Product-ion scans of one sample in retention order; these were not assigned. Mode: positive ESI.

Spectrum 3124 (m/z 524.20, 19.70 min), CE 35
426.96:118 183.01:688 182.10:999 165.89:99 164.92:190

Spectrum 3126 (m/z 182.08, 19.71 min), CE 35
164.93:999 135.93:250

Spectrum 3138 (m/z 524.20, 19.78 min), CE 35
181.94:999 164.98:143

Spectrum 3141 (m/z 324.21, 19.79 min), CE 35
268.12:999

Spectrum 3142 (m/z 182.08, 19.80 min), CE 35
164.92:999 136.05:239

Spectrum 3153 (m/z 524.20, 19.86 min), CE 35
181.95:999 164.99:139

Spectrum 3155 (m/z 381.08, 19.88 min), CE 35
363.11:530 362.41:96 345.17:108 337.06:155 336.10:45 335.42:64 320.88:116 318.93:94 291.21:52 275.00:89 250.98:172 219.04:999 216.60:61 200.96:900

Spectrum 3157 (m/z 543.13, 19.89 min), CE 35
381.17:999

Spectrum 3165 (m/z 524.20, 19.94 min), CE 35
181.99:999 165.00:137

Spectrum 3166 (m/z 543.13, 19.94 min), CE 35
381.09:999

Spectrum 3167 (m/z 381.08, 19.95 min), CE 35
363.01:999 350.85:69 339.06:48 336.99:333 334.25:82 323.13:67 320.49:120 318.72:65 274.78:109 264.33:46 252.03:74 251.12:336 219.07:590 200.99:586

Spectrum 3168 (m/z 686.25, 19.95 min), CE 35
523.95:583 494.14:44 344.18:117 342.93:296 324.81:999 289.00:356

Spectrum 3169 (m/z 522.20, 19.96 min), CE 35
506.03:344 423.66:147 392.98:999 375.02:232 359.28:129 342.50:190 341.26:124 325.22:58 287.17:329 227.09:87 188.98:124 182.09:330 163.01:294

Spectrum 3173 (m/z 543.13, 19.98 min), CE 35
381.11:999

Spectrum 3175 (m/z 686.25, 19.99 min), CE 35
523.99:785 514.61:44 486.72:62 343.99:124 342.71:274 324.96:999 300.99:53 288.86:246 270.86:176 258.64:67 253.09:46

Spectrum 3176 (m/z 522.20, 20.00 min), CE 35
504.01:993 479.61:185 477.31:359 440.22:324 424.21:119 342.10:145 341.09:300 321.25:127 289.19:294 283.41:153 280.97:66 266.88:133 181.97:999 179.18:187

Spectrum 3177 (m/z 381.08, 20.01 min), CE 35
363.03:999 362.21:109 352.91:105 337.03:263 335.11:276 321.01:259 290.87:305 277.14:58 275.06:59 252.02:174 250.97:340 235.04:83 219.01:704 200.90:990

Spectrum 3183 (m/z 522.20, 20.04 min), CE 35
504.16:369 476.97:168 449.96:244 388.67:450 383.17:121 342.11:758 340.85:253 306.77:507 289.24:464 269.02:999 268.03:130 182.03:431 181.34:150

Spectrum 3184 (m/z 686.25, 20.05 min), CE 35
523.93:680 506.19:52 504.66:53 486.74:93 344.02:68 342.70:366 324.97:999 306.81:62 288.83:280 271.14:84 253.11:59

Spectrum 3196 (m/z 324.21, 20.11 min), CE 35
268.13:999

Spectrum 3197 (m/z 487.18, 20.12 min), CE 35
244.03:999

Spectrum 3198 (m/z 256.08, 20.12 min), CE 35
123.91:999

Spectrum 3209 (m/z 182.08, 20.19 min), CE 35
164.91:999 135.92:261

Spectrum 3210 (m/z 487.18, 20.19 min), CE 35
305.97:50 243.98:999

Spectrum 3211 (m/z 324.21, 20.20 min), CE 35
268.10:999

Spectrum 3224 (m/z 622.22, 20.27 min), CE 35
604.45:79 586.80:882 550.95:49 532.88:70 454.91:663 454.06:280 436.96:49 418.80:51 396.62:221 322.87:999 272.56:52 264.86:191 255.11:235 228.98:113

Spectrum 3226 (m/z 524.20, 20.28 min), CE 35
434.78:47 426.97:120 183.06:736 181.99:999 166.09:127 164.93:196

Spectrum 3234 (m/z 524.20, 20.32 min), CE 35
181.97:999 164.93:135

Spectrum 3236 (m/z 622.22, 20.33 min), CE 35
604.23:124 586.79:968 585.92:314 550.28:161 533.20:92 454.64:899 401.02:118 396.83:280 322.81:999 272.64:94 264.80:378 255.06:291 228.88:116 210.94:154

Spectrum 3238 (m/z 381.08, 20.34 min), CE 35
363.08:683 360.93:82 345.17:128 339.13:90 336.99:119 335.02:130 324.27:117 321.06:133 290.75:258 250.92:157 234.25:78 219.01:532 218.34:89 200.96:999

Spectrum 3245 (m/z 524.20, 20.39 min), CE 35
182.04:999 164.93:178

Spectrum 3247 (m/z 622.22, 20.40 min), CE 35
604.99:103 604.05:131 586.81:998 586.08:392 550.49:68 454.66:999 436.77:74 415.00:79 396.73:305 322.79:919 273.09:68 264.87:250 254.97:318 210.98:100

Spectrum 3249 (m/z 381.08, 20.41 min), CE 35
363.07:999 362.09:188 345.14:56 336.49:72 335.18:109 321.09:69 290.47:175 251.12:257 237.23:67 234.96:70 234.18:65 219.08:692 200.97:662 186.95:93

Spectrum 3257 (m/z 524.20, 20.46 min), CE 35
182.06:999 164.94:173

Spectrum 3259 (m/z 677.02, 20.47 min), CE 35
660.59:214 659.25:115 658.31:106 641.33:343 633.13:211 601.23:344 529.67:477 525.81:265 524.03:142 514.90:811 496.92:999 478.87:104 348.91:328 204.34:228

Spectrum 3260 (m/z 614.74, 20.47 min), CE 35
597.36:359 591.07:111 560.31:133 485.91:109 482.32:230 470.18:175 458.42:187 429.17:105 423.34:331 422.43:231 389.29:223 375.15:189 308.23:999 219.16:171

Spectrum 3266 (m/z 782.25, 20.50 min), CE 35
308.06:999

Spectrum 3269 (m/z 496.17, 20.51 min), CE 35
487.87:208 479.20:559 452.01:64 437.16:659 377.21:73 365.22:999 347.24:103 335.16:122 334.11:43 305.16:43

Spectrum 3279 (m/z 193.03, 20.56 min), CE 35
174.83:999 146.94:57

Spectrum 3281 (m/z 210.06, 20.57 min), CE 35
192.82:999 174.85:57

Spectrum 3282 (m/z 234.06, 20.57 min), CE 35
217.07:270 216.04:670 206.11:109 188.04:999 187.07:131 170.98:165 146.96:139 145.95:45 129.99:70 99.83:66

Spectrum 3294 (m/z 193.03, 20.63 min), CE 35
174.84:999 146.85:55

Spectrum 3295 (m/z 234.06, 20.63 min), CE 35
217.05:125 216.02:999 206.03:198 192.96:65 191.90:57 189.94:63 188.06:390 187.26:85 178.06:67 174.01:68 170.80:46 146.83:103 121.88:120 99.93:61

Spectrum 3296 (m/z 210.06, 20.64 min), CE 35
192.85:999 174.86:60

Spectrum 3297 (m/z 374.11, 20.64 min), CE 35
181.99:999 165.00:142

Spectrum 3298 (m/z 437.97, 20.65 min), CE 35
393.98:999

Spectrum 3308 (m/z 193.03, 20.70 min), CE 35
174.89:999 146.97:54

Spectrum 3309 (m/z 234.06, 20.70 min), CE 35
217.04:131 215.95:999 206.06:342 205.44:92 198.13:82 192.21:90 189.98:96 188.01:386 186.03:48 174.12:112 170.13:42 156.13:46 145.81:46 99.85:43

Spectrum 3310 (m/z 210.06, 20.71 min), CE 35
192.83:999 174.98:57

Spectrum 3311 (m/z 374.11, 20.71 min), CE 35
181.93:999 165.03:95 135.93:47

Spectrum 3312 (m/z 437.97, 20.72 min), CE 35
393.97:999

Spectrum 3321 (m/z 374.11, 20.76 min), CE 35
181.97:999 164.92:137 135.95:44

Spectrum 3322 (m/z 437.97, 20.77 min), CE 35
393.97:999

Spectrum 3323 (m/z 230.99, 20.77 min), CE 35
214.08:109 213.14:999 212.24:400 203.02:210 202.00:222 196.15:363 195.09:406 194.32:114 186.82:112 185.04:644 173.04:471 144.75:152 132.88:117 113.91:139

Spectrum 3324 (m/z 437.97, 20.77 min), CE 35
420.94:999 402.92:100 394.97:175 393.97:76 376.94:48 333.08:71

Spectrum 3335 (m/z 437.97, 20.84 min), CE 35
420.90:999 402.97:102 395.04:140 394.01:188 376.90:40 333.05:71

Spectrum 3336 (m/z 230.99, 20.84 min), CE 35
214.21:200 213.13:999 212.20:544 203.12:277 200.76:154 195.02:325 187.21:186 186.29:156 185.08:511 184.22:219 182.91:200 173.11:443 167.12:190 166.05:158

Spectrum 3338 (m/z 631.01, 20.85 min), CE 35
438.97:999 421.15:72

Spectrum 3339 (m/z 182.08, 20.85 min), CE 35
164.92:999 135.92:260

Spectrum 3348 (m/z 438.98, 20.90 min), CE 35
420.93:999 402.94:112 395.09:137 394.00:240 376.95:56 333.03:78

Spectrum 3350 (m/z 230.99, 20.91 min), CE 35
214.12:191 213.00:999 212.31:603 203.12:123 202.44:183 188.99:310 188.12:111 187.02:121 184.99:123 173.20:153 148.95:123 143.18:171 140.14:237 127.10:110

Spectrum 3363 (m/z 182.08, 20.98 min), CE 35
164.90:999 135.94:250

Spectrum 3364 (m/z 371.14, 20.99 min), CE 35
189.89:96 182.05:999 164.99:136

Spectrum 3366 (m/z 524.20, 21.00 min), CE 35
181.97:999 165.06:147

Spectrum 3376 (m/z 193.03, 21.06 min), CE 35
174.86:999 146.95:75

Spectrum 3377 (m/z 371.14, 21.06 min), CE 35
190.06:102 181.94:999 164.98:146 135.97:41

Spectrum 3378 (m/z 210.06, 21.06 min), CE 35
192.83:999 174.96:64

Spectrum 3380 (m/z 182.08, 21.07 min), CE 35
164.93:999 136.00:245

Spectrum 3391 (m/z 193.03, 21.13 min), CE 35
174.82:999 146.84:110

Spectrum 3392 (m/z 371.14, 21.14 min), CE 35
190.02:122 181.97:999 165.03:112 136.00:50

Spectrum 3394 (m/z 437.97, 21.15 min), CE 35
420.01:54 418.91:41 394.00:999

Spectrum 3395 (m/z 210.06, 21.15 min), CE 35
192.82:999 174.96:60

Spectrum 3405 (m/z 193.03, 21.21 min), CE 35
174.85:999 146.83:127

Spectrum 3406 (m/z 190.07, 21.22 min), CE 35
171.84:999 129.94:205

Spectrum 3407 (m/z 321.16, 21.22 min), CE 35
303.08:74 189.93:999 171.96:43 131.95:476

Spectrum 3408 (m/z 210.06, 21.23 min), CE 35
192.86:999 174.88:55

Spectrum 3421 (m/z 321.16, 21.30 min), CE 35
190.02:999 171.98:49 131.96:488

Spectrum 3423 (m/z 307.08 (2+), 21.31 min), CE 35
538.20:174 485.21:76 484.11:740 409.13:136 381.04:105 356.22:76 355.13:999 299.24:194 298.54:886 288.98:94 275.59:526 269.64:421 242.65:422 129.95:986

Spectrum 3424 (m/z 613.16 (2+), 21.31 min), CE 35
595.25:201 484.17:999 466.23:57 355.18:693

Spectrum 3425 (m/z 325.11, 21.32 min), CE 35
288.81:106 269.19:201 268.11:999

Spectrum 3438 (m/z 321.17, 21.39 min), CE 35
189.94:999 171.91:43 131.95:507

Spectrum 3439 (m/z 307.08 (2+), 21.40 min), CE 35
538.22:122 485.12:72 484.21:704 409.14:151 381.04:99 356.21:98 355.10:999 299.25:78 298.58:895 276.18:79 275.55:482 269.63:262 242.69:273 130.02:975

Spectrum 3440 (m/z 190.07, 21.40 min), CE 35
171.92:999 129.88:218

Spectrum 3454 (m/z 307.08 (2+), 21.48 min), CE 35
538.21:160 485.21:66 484.19:547 409.17:111 381.14:85 356.19:76 355.10:921 298.62:999 289.06:60 275.61:465 269.73:482 243.18:66 242.50:234 129.88:939

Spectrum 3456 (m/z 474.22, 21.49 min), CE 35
457.31:228 456.09:379 439.22:110 438.11:122 436.27:816 418.19:157 413.96:112 391.27:112 376.06:166 330.31:190 324.85:364 311.93:771 294.26:999 240.26:133

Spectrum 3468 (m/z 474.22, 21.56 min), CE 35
456.74:270 455.04:226 376.06:246 370.20:205 362.95:222 344.95:905 327.30:183 324.51:563 311.90:999 293.97:823 276.03:222 262.22:260 256.24:310 144.86:461

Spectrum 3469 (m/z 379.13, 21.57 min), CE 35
361.11:655 350.80:198 349.07:79 343.25:138 334.95:72 333.14:108 330.91:123 318.92:74 301.03:72 288.99:259 250.09:101 189.96:999 171.93:133 129.93:113

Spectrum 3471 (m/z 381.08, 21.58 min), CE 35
362.92:434 344.94:132 336.89:242 335.02:123 322.94:170 321.01:80 305.13:84 252.14:59 250.17:139 249.00:999 245.06:51 234.08:88 219.05:357 201.03:356

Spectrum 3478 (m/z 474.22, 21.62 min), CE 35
456.23:870 455.54:235 436.01:306 429.22:319 417.31:472 411.99:244 376.00:774 359.16:316 345.34:233 324.86:405 311.98:946 294.21:999 293.61:514 289.03:329

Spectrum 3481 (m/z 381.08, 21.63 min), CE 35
363.07:596 362.14:53 336.97:171 335.17:87 322.97:98 319.03:112 251.07:74 249.70:126 249.01:999 233.22:107 218.95:408 200.94:364 172.77:67 131.95:57

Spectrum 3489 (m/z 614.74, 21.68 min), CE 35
597.56:80 596.30:209 539.13:62 486.24:368 485.21:999 484.43:605 467.63:68 453.14:63 422.96:228 388.24:51 357.28:264 356.15:935 355.10:649 332.08:60

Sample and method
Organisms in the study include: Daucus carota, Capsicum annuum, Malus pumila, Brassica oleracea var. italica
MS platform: LTQ-FT (Thermo Fisher Scientific)
Run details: tissue: fruit; isolate: KDRI2022_SE62_KP015; organism: Fragaria x ananassa
Data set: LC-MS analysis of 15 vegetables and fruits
